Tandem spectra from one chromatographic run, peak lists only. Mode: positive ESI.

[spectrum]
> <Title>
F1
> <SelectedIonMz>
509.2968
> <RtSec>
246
          MZ       I(rel)
-------------------------
    116.0695          401
    229.1340          153
    229.1637          304
    239.1408          119
    281.1162          119
    281.1525          999
    366.2349          189
    394.2342          824
    395.2315          153
    399.1521          127

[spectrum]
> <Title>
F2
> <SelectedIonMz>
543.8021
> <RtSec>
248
          MZ       I(rel)
-------------------------
    116.0726          999
    117.0729          116
    156.0872          104
    229.1587          274
    233.1365          183
    245.1124          165
    245.1365          139
    261.1357          119
    283.1116           98
    376.2191          131

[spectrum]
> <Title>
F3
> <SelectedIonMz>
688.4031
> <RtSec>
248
          MZ       I(rel)
-------------------------
    227.1023          703
    229.1553          815
    244.1295          543
    245.1314          987
    250.1150          999
    342.1849          875
    344.1677          831
    537.3165          539
    583.3220          683
    688.3979          703

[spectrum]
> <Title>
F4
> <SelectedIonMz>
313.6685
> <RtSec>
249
          MZ       I(rel)
-------------------------
    116.0717          414
    178.0610          106
    183.1499           84
    188.0494           95
    200.1626           87
    206.0563          182
    273.1354          999
    274.1412          142
    301.1295          416
    302.1246          109

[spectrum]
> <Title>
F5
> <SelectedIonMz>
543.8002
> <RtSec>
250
          MZ       I(rel)
-------------------------
    110.0750          226
    116.0725          999
    167.0569          220
    207.1186          807
    215.1297          249
    229.1541          492
    230.1612          409
    233.1331          255
    263.1429          343
    270.1513          320

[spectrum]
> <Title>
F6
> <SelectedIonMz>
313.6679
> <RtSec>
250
          MZ       I(rel)
-------------------------
     86.0995          135
    116.0699          616
    117.0768          116
    178.0653          142
    183.1516          133
    200.1642          239
    206.0546          128
    273.1363          999
    274.1398          182
    301.1299          293

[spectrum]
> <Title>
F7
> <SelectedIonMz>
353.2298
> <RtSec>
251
          MZ       I(rel)
-------------------------
    112.0865          131
    156.0752          117
    157.0907          110
    215.1173           93
    222.0580          138
    223.1641          145
    262.0938          100
    351.1805          173
    351.2151          117
    353.2269          999

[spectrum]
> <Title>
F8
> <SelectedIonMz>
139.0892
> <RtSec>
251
          MZ       I(rel)
-------------------------
    121.0749          103
    139.0862          999

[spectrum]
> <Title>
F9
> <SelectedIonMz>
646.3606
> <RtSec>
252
          MZ       I(rel)
-------------------------
    173.1288           57
    229.1491           61
    259.1807          293
    263.1358          271
    264.1414           66
    360.1928          999
    361.1989          235
    473.2679           65
    532.2549           60
    646.3596          350

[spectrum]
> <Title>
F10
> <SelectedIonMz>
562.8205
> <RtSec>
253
          MZ       I(rel)
-------------------------
    118.0832          381
    171.1495          364
    193.0981          423
    199.1476          465
    226.1250          340
    229.1510          555
    230.1165          999
    342.1789          541
    344.1685          489
    344.1857          600

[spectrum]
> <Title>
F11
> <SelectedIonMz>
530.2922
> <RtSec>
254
          MZ       I(rel)
-------------------------
    116.0746          296
    183.1475          274
    226.1071          236
    229.1584          851
    271.1361          249
    283.1146          255
    299.1372          473
    300.1460          302
    315.1717          249
    530.2954          999

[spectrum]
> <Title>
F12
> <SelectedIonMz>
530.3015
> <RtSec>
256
          MZ       I(rel)
-------------------------
    215.1151          158
    217.1332          148
    229.1555          999
    244.1304          137
    310.1463          114
    319.1221          127
    324.1782          114
    389.1522          124
    484.2889          111
    530.3032          380

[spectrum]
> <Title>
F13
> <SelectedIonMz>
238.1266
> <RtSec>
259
          MZ       I(rel)
-------------------------
    163.0713           48
    164.0539           65
    164.8405           33
    165.0299           32
    181.1172           69
    194.0934           45
    214.9279           41
    220.1181           90
    238.1250          999

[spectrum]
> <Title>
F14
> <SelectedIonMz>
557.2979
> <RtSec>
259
          MZ       I(rel)
-------------------------
    160.1121          146
    229.1519          323
    230.1164          168
    233.1608          126
    245.1151          999
    246.1149          230
    259.1818          149
    342.1920          198
    360.1937          398
    455.2642          204

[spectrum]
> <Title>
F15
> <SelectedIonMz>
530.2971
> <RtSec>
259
          MZ       I(rel)
-------------------------
    120.0844          341
    144.1227          214
    155.0827          501
    178.0569          232
    216.1407          299
    227.1093          232
    229.1590          999
    230.1551          450
    235.1195          214
    283.1330          260

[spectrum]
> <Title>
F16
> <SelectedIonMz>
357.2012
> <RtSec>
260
          MZ       I(rel)
-------------------------
    116.0764          504
    154.1688          261
    191.0505          266
    191.0655          211
    229.1579          959
    230.1608          298
    247.1170          999
    275.1075          837
    340.2223          258
    342.2488          214

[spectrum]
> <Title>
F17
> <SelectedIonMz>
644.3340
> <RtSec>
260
          MZ       I(rel)
-------------------------
    227.1173          165
    229.1561          999
    230.1596          190
    255.1163          320
    283.1120          265
    360.1990          165
    380.1593          189
    416.1758          214
    493.2349          178
    644.3259          178

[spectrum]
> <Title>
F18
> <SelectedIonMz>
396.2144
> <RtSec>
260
          MZ       I(rel)
-------------------------
    183.1526          235
    229.1549          999
    230.1621          174
    231.1186          174
    254.0909          171
    258.0627          282
    273.1404          195
    325.1392          569
    326.1342          200
    353.1363          372

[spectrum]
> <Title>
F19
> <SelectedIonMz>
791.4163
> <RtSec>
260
          MZ       I(rel)
-------------------------
    183.1485          533
    229.1576          999
    230.1585          205
    240.0523          249
    244.1295          252
    245.1137          236
    325.1366          616
    353.1390          328
    439.2918          186
    791.4180          804

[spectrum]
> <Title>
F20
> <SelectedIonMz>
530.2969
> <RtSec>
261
          MZ       I(rel)
-------------------------
    164.0526          223
    200.0691          220
    211.1099          199
    229.1567          999
    244.1328          333
    263.1369          218
    271.1465          275
    299.1409          239
    527.2383          225
    530.3000          514

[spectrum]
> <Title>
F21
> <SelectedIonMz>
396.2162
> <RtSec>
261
          MZ       I(rel)
-------------------------
    116.0659           84
    132.0978           78
    229.1274          133
    229.1546          999
    257.0787           97
    258.0671          139
    325.1440          284
    326.1256          148
    353.0894           69
    353.1385          327

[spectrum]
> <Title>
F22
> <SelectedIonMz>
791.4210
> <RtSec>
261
          MZ       I(rel)
-------------------------
    183.1425          346
    215.1412          191
    229.1557          880
    245.1136          229
    258.0649          261
    325.1370          513
    353.1351          999
    354.1379          285
    439.2942          290
    791.4142          886

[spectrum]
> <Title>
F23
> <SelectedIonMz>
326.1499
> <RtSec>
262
          MZ       I(rel)
-------------------------
    167.0577          293
    168.0498          165
    185.0707          999
    185.1706          244
    213.0696          502
    214.0712          282
    216.0612          168
    245.1331          209
    280.1391          206
    281.1402          180

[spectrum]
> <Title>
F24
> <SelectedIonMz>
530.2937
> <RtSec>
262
          MZ       I(rel)
-------------------------
    200.0710          194
    203.0562           82
    229.1546          999
    230.1578          190
    257.1486          119
    271.1518           75
    273.1402          149
    299.1389          152
    301.1263          121
    530.2995          319

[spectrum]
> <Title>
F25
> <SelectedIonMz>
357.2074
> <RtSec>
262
          MZ       I(rel)
-------------------------
    167.0626          533
    185.0613          201
    199.0811          280
    210.1098          284
    213.0438          227
    213.0675          359
    229.1588          208
    310.1285          999
    338.1169          594
    357.2068          325

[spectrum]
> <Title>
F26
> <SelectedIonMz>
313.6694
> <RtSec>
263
          MZ       I(rel)
-------------------------
    116.0720          786
    166.1274           87
    188.0377          115
    205.0778          105
    206.0587          174
    231.1285          234
    273.1334          999
    274.1400          279
    301.1304          558
    302.1285           84

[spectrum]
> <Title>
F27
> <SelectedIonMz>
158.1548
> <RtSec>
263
          MZ       I(rel)
-------------------------
    158.0616          209
    158.1547          999

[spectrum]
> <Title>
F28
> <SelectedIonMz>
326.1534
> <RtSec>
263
          MZ       I(rel)
-------------------------
    126.1426          355
    147.0812          299
    185.1604          649
    188.0172          313
    206.0564          467
    213.1635          322
    236.1754          332
    244.1303          999
    281.1443          355
    284.0665          387

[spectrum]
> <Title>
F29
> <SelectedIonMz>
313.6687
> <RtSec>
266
          MZ       I(rel)
-------------------------
    116.0711          999
    183.0702          189
    183.1504          364
    200.1700          195
    201.1235          189
    273.1295          668
    274.1334          324
    277.2106          195
    301.1231          830
    302.1281          387

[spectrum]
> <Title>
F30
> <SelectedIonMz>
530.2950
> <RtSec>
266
          MZ       I(rel)
-------------------------
    120.0792           98
    175.0894          121
    178.0832           98
    229.1547          999
    230.1668          132
    240.0767          111
    283.1065          114
    301.1475          147
    329.2105          120
    400.1897          109

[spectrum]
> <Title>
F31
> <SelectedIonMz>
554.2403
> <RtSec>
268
          MZ       I(rel)
-------------------------
    167.0851           83
    171.0711           81
    185.0724           97
    229.1505           75
    244.1240           85
    245.1217           86
    264.1118          627
    292.1077          999
    293.1035          254
    326.2024          106

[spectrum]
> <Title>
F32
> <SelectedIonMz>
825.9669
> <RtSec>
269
          MZ       I(rel)
-------------------------
    188.0431          165
    226.1161          202
    229.1575          178
    230.0762          138
    237.0914          136
    244.1418          157
    245.8969          144
    300.1663          173
    360.1988          374
    825.9633          999

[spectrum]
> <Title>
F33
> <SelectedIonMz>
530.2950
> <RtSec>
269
          MZ       I(rel)
-------------------------
    116.0414          328
    166.0720          224
    229.1554          999
    230.1581          282
    245.1153          208
    255.1160          234
    348.1907          237
    376.2149          354
    528.2832          217
    530.2905          587

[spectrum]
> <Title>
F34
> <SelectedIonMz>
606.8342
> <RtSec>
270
          MZ       I(rel)
-------------------------
    160.1128          184
    199.1076          216
    227.1057          308
    259.1768          336
    342.1843          395
    344.1874          999
    345.1888          218
    455.2676          198
    583.3389          201
    584.3280          188

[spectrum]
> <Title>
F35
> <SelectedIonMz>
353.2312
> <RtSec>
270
          MZ       I(rel)
-------------------------
     87.1019          212
    142.9451          155
    169.1944          177
    233.1118          202
    271.1105          171
    325.0892          149
    335.1421          158
    351.1783          145
    351.2188          278
    353.2302          999

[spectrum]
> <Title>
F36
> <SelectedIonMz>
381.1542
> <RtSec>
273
          MZ       I(rel)
-------------------------
    105.0340          366
    120.0619           97
    206.0538           94
    207.0633           98
    227.1007          134
    255.1241           86
    273.1355          209
    274.1309           90
    302.1283           90
    381.1555          999

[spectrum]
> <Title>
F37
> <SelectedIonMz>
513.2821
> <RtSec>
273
          MZ       I(rel)
-------------------------
    199.1452          161
    234.1641          113
    245.1154          999
    295.1609          107
    312.1502          140
    325.1129          228
    339.1048          112
    392.2009          108
    414.2221          142
    455.2843          112

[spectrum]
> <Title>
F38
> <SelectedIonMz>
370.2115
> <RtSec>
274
          MZ       I(rel)
-------------------------
    128.9977          182
    179.0581          189
    208.0647          186
    218.1886          179
    229.1521          999
    273.1355          651
    282.1124          206
    301.1334          530
    302.1784          203
    323.0923          186

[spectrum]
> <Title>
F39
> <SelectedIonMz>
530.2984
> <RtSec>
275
          MZ       I(rel)
-------------------------
    116.0743          214
    155.0817          294
    229.1305          259
    229.1586          999
    245.1962          201
    251.1572          160
    368.2616          188
    436.1966          243
    528.3685          207
    530.2997          367

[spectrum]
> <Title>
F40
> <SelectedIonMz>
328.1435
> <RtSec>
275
          MZ       I(rel)
-------------------------
    159.0835          521
    213.1566          391
    228.1213          397
    244.1259          999
    257.0758          447
    266.9922          496
    285.2788          906
    310.1338          428
    326.0121          391
    328.1450          850

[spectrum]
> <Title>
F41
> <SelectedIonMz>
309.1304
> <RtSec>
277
          MZ       I(rel)
-------------------------
    190.0620          713
    215.1811          870
    220.1753          999
    238.0637          585
    252.1673          200
    277.2134          514
    289.1030          528
    292.0692          628
    307.1554          570

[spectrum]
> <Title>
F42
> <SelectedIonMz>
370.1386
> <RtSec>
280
          MZ       I(rel)
-------------------------
    201.1426          220
    220.0535          215
    239.1382          215
    268.0750          310
    305.2595          271
    307.0698          301
    324.1366          999
    352.0424          276
    352.1378          439
    370.1361          728

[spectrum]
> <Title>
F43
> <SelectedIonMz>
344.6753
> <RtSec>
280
          MZ       I(rel)
-------------------------
    116.0724          452
    132.1006          168
    141.1737          191
    167.0591          147
    169.0805          140
    215.1331          196
    240.0745          397
    240.2348          163
    280.1286          142
    335.1478          999

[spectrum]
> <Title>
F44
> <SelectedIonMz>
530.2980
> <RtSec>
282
          MZ       I(rel)
-------------------------
    120.0825          264
    155.0822          288
    215.1467          279
    229.1331          389
    229.1587          365
    234.1175          259
    288.1151          341
    321.0635          279
    414.0995          245
    530.2974          999

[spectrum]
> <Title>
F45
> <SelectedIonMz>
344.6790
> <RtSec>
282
          MZ       I(rel)
-------------------------
    112.0754          244
    116.0716          260
    129.1063          198
    153.0541          190
    175.1116          999
    183.1640          194
    191.0273          272
    202.0127          198
    241.0811          227
    325.2516          500

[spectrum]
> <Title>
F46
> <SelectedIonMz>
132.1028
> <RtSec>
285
          MZ       I(rel)
-------------------------
     86.0909          157
    132.1028          999

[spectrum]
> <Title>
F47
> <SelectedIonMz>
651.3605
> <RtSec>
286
          MZ       I(rel)
-------------------------
    187.0674          293
    204.0999          999
    216.1363          678
    298.1659          291
    317.1888          399
    326.1498          383
    326.2117          396
    329.1793          300
    386.2049          380
    536.2993          367

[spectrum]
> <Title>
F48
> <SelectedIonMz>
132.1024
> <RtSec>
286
          MZ       I(rel)
-------------------------
     75.0313          111
     86.0974          658
    132.1055          999

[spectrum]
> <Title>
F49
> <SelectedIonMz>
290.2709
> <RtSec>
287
          MZ       I(rel)
-------------------------
    111.0815           92
    192.1089          150
    206.0072          145
    228.9745          152
    230.1470           67
    231.1262          104
    236.1304          120
    242.2534          166
    251.1521          200
    290.2723          999

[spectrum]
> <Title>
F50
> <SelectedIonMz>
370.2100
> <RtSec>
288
          MZ       I(rel)
-------------------------
    183.1498          160
    188.0504          109
    206.0560          114
    211.1429          129
    229.1549          999
    230.1592          142
    231.1253          226
    273.1335          735
    274.1399          156
    301.1289          205

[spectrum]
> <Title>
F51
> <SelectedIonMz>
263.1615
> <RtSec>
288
          MZ       I(rel)
-------------------------
    135.1140          102
    161.0933          142
    190.2353           31
    220.0927          256
    227.1296          134
    261.0721           71
    261.1084           68
    263.1650          999

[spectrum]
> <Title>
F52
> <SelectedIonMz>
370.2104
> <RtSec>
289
          MZ       I(rel)
-------------------------
    132.1016           97
    206.0592           81
    211.1453          128
    229.1161           86
    229.1557          999
    230.1597          251
    273.1122          119
    273.1341          117
    274.1349          119
    301.1293          235

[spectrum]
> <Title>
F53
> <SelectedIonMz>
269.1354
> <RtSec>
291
          MZ       I(rel)
-------------------------
    211.1488           60
    215.1779          143
    243.1725           48
    249.2100           81
    250.1789           85
    251.2051          189
    264.9860           75
    267.1962           70
    269.1344          999

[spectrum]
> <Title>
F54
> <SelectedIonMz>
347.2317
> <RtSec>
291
          MZ       I(rel)
-------------------------
    200.1648          999
    201.1683          149
    229.1546          135
    230.1579           92
    262.9778           97
    309.0028          112

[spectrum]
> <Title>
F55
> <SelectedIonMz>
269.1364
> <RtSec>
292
          MZ       I(rel)
-------------------------
    137.1324           87
    211.1444          100
    233.1909           64
    247.9661           72
    251.1263           57
    257.0712           60
    269.1364          999

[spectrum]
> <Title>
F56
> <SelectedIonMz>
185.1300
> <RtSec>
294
          MZ       I(rel)
-------------------------
    124.0874          152
    159.0987          136
    161.0002           53
    185.1316          999

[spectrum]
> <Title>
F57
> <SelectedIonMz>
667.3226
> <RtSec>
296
          MZ       I(rel)
-------------------------
    185.0707           34
    213.0573           23
    229.1516           23
    264.1148          415
    265.1197           42
    292.1084          999
    293.1125          174
    294.1165           21

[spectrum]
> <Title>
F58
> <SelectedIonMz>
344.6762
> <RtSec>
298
          MZ       I(rel)
-------------------------
    116.0727          999
    183.1509          143
    250.0669          173
    267.0865          129
    268.0451          186
    268.0703          358
    279.0830          120
    279.2109          129
    335.1487          810
    336.1558          427

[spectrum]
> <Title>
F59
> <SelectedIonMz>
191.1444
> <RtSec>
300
          MZ       I(rel)
-------------------------
    107.0506          130
    135.0807          261
    136.0818           74
    144.1021          174
    149.0954          217
    153.0800           68
    155.0502           98
    181.0376           68
    191.1477          999

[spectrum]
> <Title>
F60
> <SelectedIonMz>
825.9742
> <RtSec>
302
          MZ       I(rel)
-------------------------
    185.1287          125
    192.1047          149
    264.8857          156
    277.0604          125
    304.1357          129
    326.2164          131
    330.0552          125
    530.2089          162
    634.4095          171
    825.9701          999

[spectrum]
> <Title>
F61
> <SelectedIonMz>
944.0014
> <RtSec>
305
          MZ       I(rel)
-------------------------
    196.9713          169
    204.1823          172
    296.2139          172
    320.1327          213
    408.7212          157
    449.0262          222
    473.1848          166
    509.9742          178
    524.2601          163
    944.0035          999

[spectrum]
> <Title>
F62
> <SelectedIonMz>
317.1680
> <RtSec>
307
          MZ       I(rel)
-------------------------
    116.0639          869
    125.1282          703
    167.0814          869
    186.9129          851
    228.0293          962
    263.2359          795
    275.1920          703
    293.0384          907
    295.0575          944
    297.2722          999

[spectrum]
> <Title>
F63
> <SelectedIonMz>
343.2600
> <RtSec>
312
          MZ       I(rel)
-------------------------
    109.0995          252
    129.0674          647
    130.0533          589
    131.0529          260
    147.0642          228
    214.2195          236
    229.1526          205
    261.1304          186
    326.2169          186
    343.2641          999

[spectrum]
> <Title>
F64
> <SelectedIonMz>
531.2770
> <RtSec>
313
          MZ       I(rel)
-------------------------
    119.0863          999
    120.0895          141
    133.0660          133
    135.0832           45
    235.1493           36
    263.1289          149
    307.1179           39
    397.1957           70
    411.1788           44
    531.2726          227

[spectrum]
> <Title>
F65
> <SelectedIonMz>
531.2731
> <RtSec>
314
          MZ       I(rel)
-------------------------
    119.0568          114
    119.0847          999
    120.0971          144
    134.0487          114
    158.0483          109
    263.1298          336
    264.1371          104
    307.1300          115
    415.1843          110
    531.2727          565

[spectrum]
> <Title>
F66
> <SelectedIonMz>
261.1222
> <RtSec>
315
          MZ       I(rel)
-------------------------
    142.9423          323
    143.9925          599
    155.0813          953
    189.1561          999
    201.0673          876
    224.2256          169
    245.1036          768

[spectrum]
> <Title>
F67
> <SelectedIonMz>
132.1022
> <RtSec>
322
          MZ       I(rel)
-------------------------
     86.0907          114
    132.1034          999

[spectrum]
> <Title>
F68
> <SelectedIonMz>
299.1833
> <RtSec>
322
          MZ       I(rel)
-------------------------
     98.0646          308
    173.1257          401
    239.2287          373
    239.2522          598
    257.2402          990
    257.2562          999
    257.2981          439
    275.2645          252

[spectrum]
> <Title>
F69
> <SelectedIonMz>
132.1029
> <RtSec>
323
          MZ       I(rel)
-------------------------
     86.0992          124
    111.9623           72
    132.1035          999

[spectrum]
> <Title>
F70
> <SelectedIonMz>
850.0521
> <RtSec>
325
          MZ       I(rel)
-------------------------
    388.9219          127
    422.1346          133
    543.9836          163
    607.8176          145
    670.8384          139
    675.9481          161
    807.8912          155
    807.9963          999
    808.9950          326
    850.0533          278

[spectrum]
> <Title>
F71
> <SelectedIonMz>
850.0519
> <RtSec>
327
          MZ       I(rel)
-------------------------
    215.9720          169
    361.2122          174
    409.2415          161
    437.1941          161
    543.9621          235
    582.0758          192
    675.9652          169
    807.9803          999
    808.9927          371
    850.0412          810

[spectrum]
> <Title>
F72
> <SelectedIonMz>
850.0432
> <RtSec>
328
          MZ       I(rel)
-------------------------
    173.1395          144
    227.0948          131
    236.9621          140
    341.1737          127
    675.9795          151
    676.9735          144
    807.9434          252
    808.0067          999
    809.0024          383
    850.0427          856

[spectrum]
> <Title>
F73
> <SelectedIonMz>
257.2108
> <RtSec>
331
          MZ       I(rel)
-------------------------
     95.0761           98
    101.0648          116
    111.1163          118
    121.1044          108
    190.9649          179
    197.1307          145
    198.1340          141
    204.1985          137
    223.0511           91
    257.2142          999

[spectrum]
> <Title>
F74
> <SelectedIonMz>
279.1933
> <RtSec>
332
          MZ       I(rel)
-------------------------
    133.0586           42
    203.0537          111
    207.1342          116
    215.0033           68
    218.1241           96
    220.1001          120
    277.2131           76
    279.1942          999

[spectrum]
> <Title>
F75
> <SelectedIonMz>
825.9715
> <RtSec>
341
          MZ       I(rel)
-------------------------
    181.0935          238
    194.9436          171
    232.9074          195
    293.1708          174
    355.9088          183
    426.0023          226
    449.9306          168
    450.9398          189
    677.9688          171
    825.9724          999

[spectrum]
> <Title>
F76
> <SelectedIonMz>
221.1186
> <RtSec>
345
          MZ       I(rel)
-------------------------
    151.1152          154
    163.0744          131
    164.9477          163
    165.0468          100
    166.0551          170
    173.1330          107
    197.0981          170
    213.0322           61
    221.1215          999

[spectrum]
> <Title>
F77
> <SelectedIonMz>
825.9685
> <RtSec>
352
          MZ       I(rel)
-------------------------
    245.8794          135
    252.7873          130
    319.9279          135
    358.9081          130
    419.8958          130
    420.1858          130
    422.1626          146
    469.9077          132
    609.2827          148
    825.9691          999

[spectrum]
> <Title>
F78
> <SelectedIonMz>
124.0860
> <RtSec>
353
          MZ       I(rel)
-------------------------
    123.0499          139
    123.1039          116
    124.0394           90
    124.0882          999

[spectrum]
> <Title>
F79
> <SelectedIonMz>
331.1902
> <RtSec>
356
          MZ       I(rel)
-------------------------
     86.0958          140
    125.0627          112
    125.1364          103
    133.1055          241
    165.1137           78
    219.1096           89
    225.2162           80
    271.2273          218
    272.2343           74
    331.1891          999

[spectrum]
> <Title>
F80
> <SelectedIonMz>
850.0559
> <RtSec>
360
          MZ       I(rel)
-------------------------
    226.9314          135
    232.9178          141
    246.9383          191
    319.9334          135
    340.9409          151
    583.9523          166
    655.9850          138
    807.9979          999
    808.9941          279
    850.0591          281

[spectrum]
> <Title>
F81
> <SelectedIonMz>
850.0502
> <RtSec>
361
          MZ       I(rel)
-------------------------
    172.0379          111
    291.9453          113
    371.9540          122
    452.9262          106
    563.9462          132
    675.9776          305
    807.8911          143
    808.0029          999
    808.9703          132
    850.0540          124

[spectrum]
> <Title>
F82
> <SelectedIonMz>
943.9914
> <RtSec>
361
          MZ       I(rel)
-------------------------
    343.9843          579
    348.1498          736
    379.9210          596
    489.0823          999
    541.0082          683
    601.0804          719
    635.8781          579
    650.8886          841
    738.3499          543
    901.0157          929

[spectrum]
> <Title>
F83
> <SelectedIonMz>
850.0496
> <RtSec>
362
          MZ       I(rel)
-------------------------
    227.9342           86
    319.9437          190
    320.9084           83
    416.9804           87
    431.9391          238
    445.9586           86
    807.9235          223
    808.0018          999
    809.0109          178
    850.0471          291

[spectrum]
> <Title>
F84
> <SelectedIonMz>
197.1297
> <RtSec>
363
          MZ       I(rel)
-------------------------
    135.0754           70
    138.9128           70
    169.1342          240
    174.9715          123
    197.1308          999

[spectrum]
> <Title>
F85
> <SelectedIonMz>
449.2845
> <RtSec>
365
          MZ       I(rel)
-------------------------
    129.1091           97
    222.9869           34
    243.0922          129
    260.8616           93
    377.1500           84
    427.5016           36
    429.1076           67
    449.2862          999

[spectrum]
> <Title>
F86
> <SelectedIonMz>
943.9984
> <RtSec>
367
          MZ       I(rel)
-------------------------
    164.9332          749
    223.1339          827
    272.8268          692
    276.1689          999
    315.1561          711
    326.7861          922
    352.2090          769
    391.8998          980
    562.2073          788
    941.0330          749

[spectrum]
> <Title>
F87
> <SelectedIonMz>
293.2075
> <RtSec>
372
          MZ       I(rel)
-------------------------
    121.1019           53
    207.1093          113
    293.2102          999

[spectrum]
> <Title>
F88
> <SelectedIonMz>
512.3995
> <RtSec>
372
          MZ       I(rel)
-------------------------
    142.9478          203
    222.8972          183
    279.0340          172
    306.7620          203
    312.2903          813
    313.3002          172
    345.3315          224
    354.0604          262
    380.9073          210
    512.3945          999

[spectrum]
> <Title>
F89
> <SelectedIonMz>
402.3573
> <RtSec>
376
          MZ       I(rel)
-------------------------
    191.8918          483
    256.8739          428
    283.2035          417
    283.2582          999
    284.2674          637
    355.2152          450
    383.0368          494
    400.3683          263

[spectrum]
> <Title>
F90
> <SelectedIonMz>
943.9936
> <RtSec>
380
          MZ       I(rel)
-------------------------
    216.1811          641
    323.2639          999
    364.7234          924
    438.0868          905
    647.1794          641
    665.2746          792
    732.9749          679
    771.4729          679
    778.8879          735
    889.0696          905

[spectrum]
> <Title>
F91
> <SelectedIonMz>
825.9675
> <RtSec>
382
          MZ       I(rel)
-------------------------
    142.9423          205
    241.9227          237
    263.9110          221
    265.2031          229
    357.8611          221
    420.8195          253
    470.8489          245
    603.0837          209
    629.4297          217
    825.9736          999

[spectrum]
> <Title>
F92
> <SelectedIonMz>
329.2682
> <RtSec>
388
          MZ       I(rel)
-------------------------
    112.1150          203
    157.0843          312
    164.9246          185
    185.1864          298
    253.1849          217
    268.2783          221
    272.0945          203
    299.2534          457
    310.3359          240
    329.2640          999

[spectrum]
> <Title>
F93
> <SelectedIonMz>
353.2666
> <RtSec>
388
          MZ       I(rel)
-------------------------
    139.1446          171
    142.9470          270
    219.1457          156
    293.2120          156
    294.2113          122
    315.2001          174
    330.9846          101
    349.0873          208
    351.2510          169
    353.2655          999

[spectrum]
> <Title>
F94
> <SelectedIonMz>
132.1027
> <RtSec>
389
          MZ       I(rel)
-------------------------
     86.0941          332
    115.0889          123
    121.9663          101
    132.1035          999

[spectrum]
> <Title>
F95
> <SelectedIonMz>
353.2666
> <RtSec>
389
          MZ       I(rel)
-------------------------
    107.9679          244
    147.0858          305
    148.0617          268
    183.0684          206
    289.1218          161
    293.2060          153
    305.8972          198
    331.3133          557
    334.2166          210
    353.2688          999

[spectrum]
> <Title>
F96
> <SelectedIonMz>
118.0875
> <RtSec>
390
          MZ       I(rel)
-------------------------
    117.1010          108
    118.0883          999

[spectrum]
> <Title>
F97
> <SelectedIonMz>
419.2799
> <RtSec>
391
          MZ       I(rel)
-------------------------
    185.1736          105
    293.1227          115
    321.1391           78
    342.2675          119
    373.2247           47
    382.9921          119
    393.1815          149
    406.8976           71
    417.2289           64
    419.2815          999

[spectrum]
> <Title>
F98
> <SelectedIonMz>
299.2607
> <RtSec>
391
          MZ       I(rel)
-------------------------
     95.0914          145
    164.1512          139
    171.1326          173
    239.2438          150
    253.2509          191
    257.1457          163
    263.2467          160
    281.2471          173
    282.2577          167
    299.2616          999

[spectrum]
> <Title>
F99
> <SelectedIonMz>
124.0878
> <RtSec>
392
          MZ       I(rel)
-------------------------
    124.0395          368
    124.0898          999

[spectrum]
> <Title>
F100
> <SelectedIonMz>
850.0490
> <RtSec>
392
          MZ       I(rel)
-------------------------
    236.9490          153
    338.9386          153
    534.0289          129
    563.9637          140
    642.2354          132
    655.9843          127
    808.0053          999
    808.9312          215
    809.0121          228
    850.0396          494

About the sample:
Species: Staphylococcus epidermidis
MS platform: maXis
Preparation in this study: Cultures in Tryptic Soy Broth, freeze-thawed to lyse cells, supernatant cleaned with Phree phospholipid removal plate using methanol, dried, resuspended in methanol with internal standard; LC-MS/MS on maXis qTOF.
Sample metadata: setting: healthy human skin isolate; material: bacterial culture supernatant extract; extract: methanol; medium: Tryptic Soy Broth
Study: Staphylococcus healthy skin isolates
